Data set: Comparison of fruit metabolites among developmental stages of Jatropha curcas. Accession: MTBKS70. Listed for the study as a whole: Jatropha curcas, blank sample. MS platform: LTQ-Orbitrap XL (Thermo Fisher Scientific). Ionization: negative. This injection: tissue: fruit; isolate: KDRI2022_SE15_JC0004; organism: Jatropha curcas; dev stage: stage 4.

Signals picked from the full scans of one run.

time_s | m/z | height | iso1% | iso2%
858 | 204.990 | 2.2e5 | - | -
858 | 291.071 | 9.8e4 | - | -
860 | 365.134 | 4.5e5 | 18 | -
860 | 371.097 | 3.6e5 | 18 | -
860 | 359.124 | 2.2e5 | - | -
860 | 889.244 | 1.9e5 | 42 | -
860 | 232.009 | 1.1e5 | - | -
860 | 714.243 | 1.0e5 | - | -
860 | 184.061 | 9.0e4 | - | -
860 | 199.077 | 7.4e4 | - | -
862 | 411.140 | 2.8e5 | 19 | -
862 | 298.129 | 8.3e4 | - | -
863 | 217.071 | 8.2e4 | - | -
863 | 291.108 | 7.4e4 | - | -
865 | 175.061 | 1.5e5 | - | -
865 | 494.983 | 1.1e5 | - | -
867 | 346.114 | 3.2e5 | - | -
867 | 823.053 | 2.4e5 | - | -
867 | 868.111 | 1.7e5 | - | -
867 | 198.988 | 1.7e5 | - | -
867 | 359.097 | 1.5e5 | - | -
867 | 1025.417 | 1.3e5 | 49 | -
867 | 1241.347 | 1.2e5 | 50 | -
867 | 392.119 | 1.0e5 | - | -
867 | 448.978 | 8.4e4 | - | -
868 | 200.092 | 8.2e4 | - | -
870 | 355.103 | 2.4e5 | - | -
870 | 213.088 | 1.0e5 | - | -
870 | 377.108 | 8.3e4 | - | -
872 | 865.196 | 3.8e5 | 56 | -
872 | 323.134 | 3.4e5 | 16 | -
872 | 315.071 | 2.7e5 | - | -
873 | 843.254 | 2.6e5 | - | -
873 | 962.284 | 2.3e5 | 48 | -
873 | 349.059 | 2.0e5 | - | -
873 | 649.152 | 1.4e5 | 28 | -
873 | 833.144 | 1.4e5 | - | -
873 | 409.134 | 1.1e5 | - | -
873 | 1059.396 | 9.3e4 | - | -
875 | 317.033 | 6.2e5 | 13 | -
875 | 578.179 | 6.0e5 | 26 | -
875 | 153.055 | 5.8e5 | 8 | -
875 | 459.149 | 3.5e5 | - | -
875 | 449.040 | 2.7e5 | 16 | 54
875 | 117.056 | 1.6e5 | - | -
875 | 515.139 | 1.4e5 | - | -
875 | 457.134 | 1.0e5 | - | -
875 | 120.996 | 9.4e4 | - | -
875 | 523.084 | 8.1e4 | - | -
875 | 661.399 | 7.4e4 | - | -
877 | 836.216 | 1.1e5 | - | -
877 | 199.061 | 8.0e4 | - | -
879 | 651.248 | 2.8e5 | 35 | -
879 | 305.087 | 1.9e5 | - | -
879 | 261.097 | 1.5e5 | - | -
879 | 151.040 | 1.2e5 | - | -
879 | 729.263 | 1.2e5 | - | -
879 | 362.072 | 1.0e5 | - | -
881 | 299.076 | 5.4e5 | 9 | -
881 | 195.029 | 4.4e5 | - | -
881 | 648.185 | 3.9e5 | 36 | -
881 | 137.024 | 2.9e5 | - | -
881 | 576.164 | 2.6e5 | 29 | -
881 | 401.108 | 1.9e5 | - | -
881 | 519.045 | 1.8e5 | - | -
881 | 273.061 | 1.8e5 | - | -
881 | 335.053 | 1.7e5 | - | -
881 | 167.035 | 1.7e5 | - | -
881 | 405.139 | 1.6e5 | - | -
881 | 527.139 | 1.2e5 | - | -
881 | 521.042 | 1.1e5 | - | -
882 | 391.087 | 1.2e5 | - | -
882 | 447.024 | 1.0e5 | - | -
882 | 187.061 | 1.0e5 | - | -
884 | 440.166 | 3.0e5 | - | -
884 | 409.043 | 2.2e5 | - | -
884 | 321.072 | 1.8e5 | - | -
884 | 407.024 | 1.5e5 | - | -
884 | 664.216 | 1.4e5 | - | -
884 | 535.076 | 9.8e4 | - | -
884 | 363.129 | 9.7e4 | - | -
884 | 537.073 | 7.7e4 | - | -
886 | 175.061 | 3.8e5 | - | -
886 | 533.149 | 1.3e5 | - | -
886 | 640.216 | 1.3e5 | 41 | -
886 | 391.123 | 1.1e5 | - | -
886 | 1360.360 | 8.8e4 | - | -
886 | 337.113 | 7.5e4 | - | -
888 | 578.151 | 4.3e5 | 58 | -
888 | 411.149 | 3.7e5 | 17 | -
888 | 465.123 | 2.2e5 | - | -
888 | 161.960 | 1.1e5 | - | -
888 | 699.205 | 9.2e4 | 38 | -
889 | 1157.311 | 3.0e5 | 68 | 26
889 | 402.049 | 1.8e5 | - | -
889 | 795.211 | 1.8e5 | 56 | -
889 | 1320.650 | 1.5e5 | - | -
889 | 219.050 | 1.2e5 | - | -
889 | 241.035 | 1.1e5 | - | -
889 | 439.933 | 1.1e5 | - | -
